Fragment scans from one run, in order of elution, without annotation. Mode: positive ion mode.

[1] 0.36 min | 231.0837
major [over 25%]: 231.084
minor [up to 25%]: 229.107, 214.069, 213.092, 186.094, 184.062, 179.081, 172.100, 154.039, 152.025, 144.015, 143.055, 131.018, 114.065, 114.005, 112.083, 100.036, 88.075

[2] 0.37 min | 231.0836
major [over 25%]: 231.082
minor [up to 25%]: 215.093, 214.111, 194.985, 188.103, 186.117, 184.078, 180.027, 166.090, 155.051, 149.062, 139.086, 128.105, 124.040, 117.979, 114.065, 102.056, 86.063

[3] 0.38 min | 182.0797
major [over 25%]: 182.083, 165.055, 159.969, 141.959, 113.962
minor [up to 25%]: 180.082, 177.978, 164.049, 157.976, 155.030, 138.055, 137.068, 136.076, 123.039, 102.057, 99.004, 97.969, 96.045

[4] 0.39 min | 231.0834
major [over 25%]: 231.084
minor [up to 25%]: 215.084, 215.050, 212.964, 205.005, 194.092, 171.066, 161.981, 159.970, 159.956, 157.006, 155.039, 153.078, 145.097, 144.031, 137.038, 114.066, 100.071

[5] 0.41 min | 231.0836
major [over 25%]: 231.081
minor [up to 25%]: 229.091, 224.974, 221.036, 213.022, 212.092, 210.023, 194.078, 184.048, 167.034, 159.978, 159.033, 153.083, 140.989, 126.087, 116.056, 113.054, 95.050

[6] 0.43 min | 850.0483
major [over 25%]: 850.052, 807.998
minor [up to 25%]: 810.005, 809.003, 695.986, 675.974, 655.973, 563.963, 543.957, 451.952, 431.944, 301.093, 245.931, 231.082

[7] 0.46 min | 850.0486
major [over 25%]: 850.045, 808.002
minor [up to 25%]: 808.994, 808.911, 808.080, 676.979, 675.975, 672.603, 563.953, 431.957, 299.928, 276.079

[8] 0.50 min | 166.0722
major [over 25%]: 166.074, 120.082
minor [up to 25%]: 157.005, 152.046, 151.042, 149.046, 147.073, 147.040, 138.986, 133.150, 131.072, 125.986, 123.040, 121.083, 118.946, 84.959

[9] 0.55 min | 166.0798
major [over 25%]: 162.005, 149.041, 128.024, 125.985, 124.048, 122.029, 120.080, 118.946, 89.057, 84.958
minor [up to 25%]: 146.938, 144.980, 143.995, 136.943, 123.045, 121.080, 120.979

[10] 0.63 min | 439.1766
major [over 25%]: 231.083
minor [up to 25%]: 437.237, 437.190, 394.132, 393.169, 376.041, 339.081, 304.061, 295.085, 294.072, 283.053, 270.037, 266.729, 232.093, 229.065, 211.951, 200.103, 130.091

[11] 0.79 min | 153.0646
major [over 25%]: 153.065
minor [up to 25%]: 149.983, 138.017, 136.042, 124.042, 96.989

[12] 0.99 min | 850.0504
major [over 25%]: 850.041, 809.004, 808.005
minor [up to 25%]: 807.922, 806.101, 693.995, 675.972, 675.935, 660.053, 563.974, 561.984, 543.959, 472.019, 431.948, 389.073, 371.964, 359.946, 213.954

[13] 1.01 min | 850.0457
major [over 25%]: 850.054, 808.004
minor [up to 25%]: 847.289, 809.016, 807.918, 754.782, 693.978, 675.986, 573.142, 563.953, 543.947, 344.943, 334.087, 319.933, 299.927, 248.912, 227.925, 175.991

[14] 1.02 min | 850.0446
major [over 25%]: 850.044, 807.999
minor [up to 25%]: 809.999, 809.012, 808.923, 807.915, 695.985, 691.269, 675.971, 655.973, 647.734, 563.968, 503.689, 494.534, 431.945, 348.962, 245.934, 212.919

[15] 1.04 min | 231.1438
major [over 25%]: 231.144, 114.065
minor [up to 25%]: 227.050, 214.089, 212.092, 207.137, 190.051, 178.105, 168.034, 154.031, 145.030, 128.015, 124.005, 101.061, 96.038, 86.069, 84.081, 82.066

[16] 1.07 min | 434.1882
major [over 25%]: 434.186
minor [up to 25%]: 432.180, 432.151, 406.193, 375.120, 355.069, 342.028, 323.158, 306.129, 286.057, 257.196, 242.111, 224.102, 202.069, 201.076, 182.123, 169.098, 134.064

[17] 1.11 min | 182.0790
major [over 25%]: 182.079, 159.967, 141.957, 131.974, 113.964
minor [up to 25%]: 177.977, 165.064, 161.170, 160.106, 155.923, 155.071, 147.057, 144.082, 139.085, 138.056, 137.076, 123.092, 97.069

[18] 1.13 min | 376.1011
major [over 25%]: 376.102, 136.061
minor [up to 25%]: 374.141, 137.063, 97.026

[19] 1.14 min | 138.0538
major [over 25%]: 138.054
minor [up to 25%]: 111.054, 93.065

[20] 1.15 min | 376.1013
major [over 25%]: 376.103, 136.061
minor [up to 25%]: 374.194, 374.144, 374.114, 374.066, 371.082, 357.127, 329.126, 328.126, 321.097, 241.943, 241.117, 162.059, 137.058, 97.028

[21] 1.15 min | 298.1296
major [over 25%]: 296.168, 296.128, 281.115, 280.109, 262.106, 256.091, 252.129, 252.082, 239.117, 212.048, 207.106, 175.073, 174.068, 132.076, 114.058
minor [up to 25%]: 258.069, 132.103, 99.043

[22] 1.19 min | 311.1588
major [over 25%]: 311.156, 309.153, 309.115
minor [up to 25%]: 309.191, 268.159, 268.109, 268.062, 266.102, 265.122, 248.089, 233.067, 185.122, 172.077, 171.090, 169.067, 136.063, 130.085, 123.029

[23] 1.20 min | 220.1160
major [over 25%]: 220.116
minor [up to 25%]: 211.139, 203.111, 202.099, 201.105, 195.069, 190.020, 186.088, 185.079, 184.119, 184.092, 177.906, 172.099, 149.060, 134.057, 103.078, 90.053, 84.078

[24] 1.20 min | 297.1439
major [over 25%]: 297.145, 295.164, 280.112
minor [up to 25%]: 295.124, 295.081, 277.086, 262.069, 254.110, 232.059, 217.050, 210.116, 192.095, 183.014, 182.080, 178.078, 172.080, 130.087, 126.054

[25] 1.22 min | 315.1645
major [over 25%]: 315.166, 114.065
minor [up to 25%]: 313.186, 313.143, 298.092, 295.135, 270.082, 267.981, 201.110, 189.126, 179.067, 166.060, 163.098, 135.051, 128.089, 123.043, 116.069, 86.096

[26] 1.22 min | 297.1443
major [over 25%]: 297.141, 295.169
minor [up to 25%]: 295.118, 280.124, 280.074, 279.117, 278.109, 255.131, 252.135, 239.244, 235.078, 234.108, 234.052, 232.059, 194.087, 175.086, 168.975, 161.108

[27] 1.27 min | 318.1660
major [over 25%]: 318.168, 316.145, 301.118, 251.112, 243.132, 211.084, 189.117, 134.061, 86.095
minor [up to 25%]: 300.108, 299.104, 244.132, 228.096, 184.078, 168.069, 114.065, 85.088, 75.019

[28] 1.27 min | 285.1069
major [over 25%]: 283.167, 283.133, 267.100, 266.064, 250.074, 249.082, 241.119, 232.057, 225.089, 222.073, 208.060, 196.132, 192.023, 180.064, 167.077, 158.086, 114.067
minor [up to 25%]: 238.133

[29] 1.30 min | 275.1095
major [over 25%]: 273.114, 259.070, 232.058, 230.044, 228.094, 167.097, 164.066, 154.063, 150.060, 139.078, 133.028
minor [up to 25%]: 241.159, 221.086, 203.136, 202.121, 199.089, 183.026, 176.036

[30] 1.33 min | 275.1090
major [over 25%]: 275.107
minor [up to 25%]: 273.188, 256.191, 229.106, 221.049, 220.062, 186.052, 179.205, 178.078, 174.068, 164.069, 157.039, 133.035, 130.049, 121.063, 114.062, 111.045, 84.080

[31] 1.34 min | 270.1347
major [over 25%]: 270.135, 253.128, 224.128, 84.082
minor [up to 25%]: 268.207, 252.171, 245.122, 224.097, 219.016, 215.133, 205.975, 192.145, 180.098, 177.089, 154.086, 140.071, 137.059, 126.052

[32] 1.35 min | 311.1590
major [over 25%]: 311.158
minor [up to 25%]: 309.175, 309.137, 309.117, 294.140, 293.172, 293.079, 269.189, 269.151, 265.114, 263.139, 203.101, 181.044, 175.128, 166.061, 140.068, 137.061, 130.084

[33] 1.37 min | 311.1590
major [over 25%]: 311.159
minor [up to 25%]: 309.176, 309.138, 295.122, 294.135, 293.110, 292.115, 291.133, 289.070, 269.154, 268.203, 268.149, 156.078, 140.074, 130.087, 125.045, 110.070, 86.095

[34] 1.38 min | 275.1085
major [over 25%]: 275.110
minor [up to 25%]: 260.087, 257.103, 255.125, 242.055, 235.739, 217.100, 188.071, 186.087, 179.020, 178.082, 164.072, 140.000, 132.081, 121.066, 116.073, 114.065, 87.011

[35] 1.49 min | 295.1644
major [over 25%]: 295.167
minor [up to 25%]: 293.173, 293.147, 279.130, 273.064, 271.136, 249.160, 248.124, 237.070, 234.071, 206.105, 195.112, 191.118, 144.074, 136.075, 132.079, 130.085, 84.079

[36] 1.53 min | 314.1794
major [over 25%]: 314.179, 312.179, 312.137, 312.039, 298.153, 297.152, 295.122, 292.095, 267.081, 253.125, 222.082, 208.101, 177.111, 103.040, 89.058, 87.066, 87.042
minor [up to 25%]: 86.094

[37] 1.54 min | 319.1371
major [over 25%]: 319.137
minor [up to 25%]: 317.104, 303.195, 303.127, 302.123, 278.135, 277.127, 261.131, 260.120, 259.124, 257.188, 242.099, 219.109, 212.107, 212.091, 211.087, 126.065, 125.063

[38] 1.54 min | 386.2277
major [over 25%]: 386.227
minor [up to 25%]: 384.212, 384.134, 355.043, 342.142, 340.219, 338.119, 322.158, 312.060, 304.190, 296.100, 209.117, 208.055, 164.071, 156.075, 150.060, 129.063, 110.072

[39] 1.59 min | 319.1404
major [over 25%]: 319.136
minor [up to 25%]: 317.143, 303.121, 302.127, 284.111, 282.030, 278.133, 277.129, 274.123, 264.014, 261.129, 259.122, 236.044, 233.143, 231.078, 219.105, 162.055, 118.052

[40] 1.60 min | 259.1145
major [over 25%]: 259.115
minor [up to 25%]: 256.113, 255.041, 247.111, 238.775, 235.117, 235.088, 227.059, 197.125, 196.045, 188.071, 178.084, 160.099, 140.101, 135.017, 133.030, 113.073, 95.071

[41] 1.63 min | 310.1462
major [over 25%]: 310.147, 146.026
minor [up to 25%]: 308.199, 308.126, 290.143, 265.131, 265.053, 264.996, 235.062, 220.870, 208.031, 192.075, 187.069, 176.075, 154.048, 127.039, 100.022, 91.052

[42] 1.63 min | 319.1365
major [over 25%]: 319.138, 317.148, 277.130
minor [up to 25%]: 317.195, 317.107, 315.076, 303.092, 301.133, 296.082, 295.088, 273.097, 269.122, 231.075, 230.110, 200.073, 188.072, 141.113, 136.035

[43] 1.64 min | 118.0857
major [over 25%]: 118.085
minor [up to 25%]: 118.122

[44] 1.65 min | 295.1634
major [over 25%]: 295.161, 86.097
minor [up to 25%]: 293.182, 293.155, 277.068, 262.107, 252.012, 247.106, 217.134, 199.160, 197.132, 144.080, 137.092, 137.005, 136.067, 126.072, 114.066, 96.135

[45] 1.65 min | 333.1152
major [over 25%]: 333.118, 331.190, 331.158, 331.124, 331.096, 188.087, 180.061, 136.047
minor [up to 25%]: 316.116, 313.109, 289.121, 286.101, 285.141, 275.109, 244.091, 235.108, 133.067, 116.066

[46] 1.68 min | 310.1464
major [over 25%]: 310.146
minor [up to 25%]: 308.158, 308.130, 286.165, 273.110, 255.155, 229.086, 221.046, 208.058, 175.123, 163.054, 148.029, 147.030, 146.027, 136.062, 119.069, 105.001, 84.081

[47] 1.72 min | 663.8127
major [over 25%]: 292.136, 274.128, 128.069
minor [up to 25%]: 662.287, 662.230, 555.675, 419.168, 344.180, 337.103, 318.115, 318.090, 317.112, 298.148, 294.144, 293.144, 284.119, 230.077, 171.114

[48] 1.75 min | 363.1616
major [over 25%]: 363.161
minor [up to 25%]: 361.174, 361.122, 353.169, 331.092, 320.202, 305.166, 301.107, 293.111, 259.112, 257.092, 244.126, 220.100, 173.103, 165.095, 152.080, 150.048, 116.072

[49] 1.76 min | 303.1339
major [over 25%]: 303.136, 285.123, 195.092
minor [up to 25%]: 301.147, 301.116, 301.080, 258.136, 242.088, 225.075, 205.112, 195.070, 184.101, 170.106, 168.079, 153.085, 144.083, 143.115, 129.101

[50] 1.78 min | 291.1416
major [over 25%]: 291.141, 112.087
minor [up to 25%]: 289.153, 244.120, 241.881, 235.135, 234.124, 229.038, 228.114, 228.067, 198.087, 174.018, 159.069, 148.111, 135.037, 132.079, 129.071, 106.048

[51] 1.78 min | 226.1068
major [over 25%]: 226.107
minor [up to 25%]: 202.126, 202.019, 195.114, 191.976, 191.081, 189.131, 183.090, 182.125, 179.063, 167.066, 166.108, 157.039, 156.014, 154.102, 149.128, 149.098, 91.956

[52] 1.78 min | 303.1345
major [over 25%]: 303.136
minor [up to 25%]: 301.176, 301.113, 285.123, 273.135, 269.181, 258.169, 258.133, 246.165, 241.100, 230.132, 206.086, 196.106, 171.111, 146.063, 144.101, 132.098, 118.085

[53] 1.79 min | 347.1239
major [over 25%]: 347.125, 329.109, 301.113, 193.073
minor [up to 25%]: 345.148, 331.120, 330.109, 311.105, 293.131, 285.095, 283.103, 268.065, 239.080, 222.081, 211.086, 209.070, 195.089, 133.030

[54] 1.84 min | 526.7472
major [over 25%]: 524.239, 445.236, 293.147, 292.141, 288.148, 274.128, 184.072
minor [up to 25%]: 525.128, 511.196, 416.129, 326.132, 314.758, 291.110, 208.073, 187.144, 185.075, 139.037, 116.069

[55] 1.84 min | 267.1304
major [over 25%]: 258.146, 252.186, 251.142, 235.127, 223.178, 222.110, 220.178, 205.111, 204.139, 190.088, 186.119, 177.106, 172.079, 163.124, 136.077, 136.028, 120.071, 104.071

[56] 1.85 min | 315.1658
major [over 25%]: 114.065
minor [up to 25%]: 313.145, 313.117, 297.145, 296.121, 295.126, 279.109, 278.099, 270.121, 253.120, 236.093, 215.052, 208.093, 188.072, 184.072, 182.126, 166.061, 149.061

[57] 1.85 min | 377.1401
major [over 25%]: 377.140
minor [up to 25%]: 375.171, 359.111, 358.149, 319.136, 312.124, 297.114, 296.097, 295.096, 255.100, 253.082, 252.091, 251.136, 232.137, 207.084, 184.073, 160.076, 86.095

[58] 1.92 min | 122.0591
major [over 25%]: 122.060
minor [up to 25%]: 94.065

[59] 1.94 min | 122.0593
major [over 25%]: 122.058
minor [up to 25%]: 104.007, 95.049, 94.065, 87.084, 83.040

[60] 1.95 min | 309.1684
major [over 25%]: 309.171
minor [up to 25%]: 307.166, 307.119, 291.149, 288.128, 287.138, 281.110, 266.037, 262.116, 237.018, 225.159, 209.127, 192.089, 176.077, 166.084, 162.063, 110.071, 86.096

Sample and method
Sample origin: Mus musculus
Mass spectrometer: Bruker impact HD (Q-TOF)
Preparation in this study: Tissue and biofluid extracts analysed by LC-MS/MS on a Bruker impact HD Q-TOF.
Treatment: saline (vehicle control)
Material: feces
Time: embryonic day 17.5
Data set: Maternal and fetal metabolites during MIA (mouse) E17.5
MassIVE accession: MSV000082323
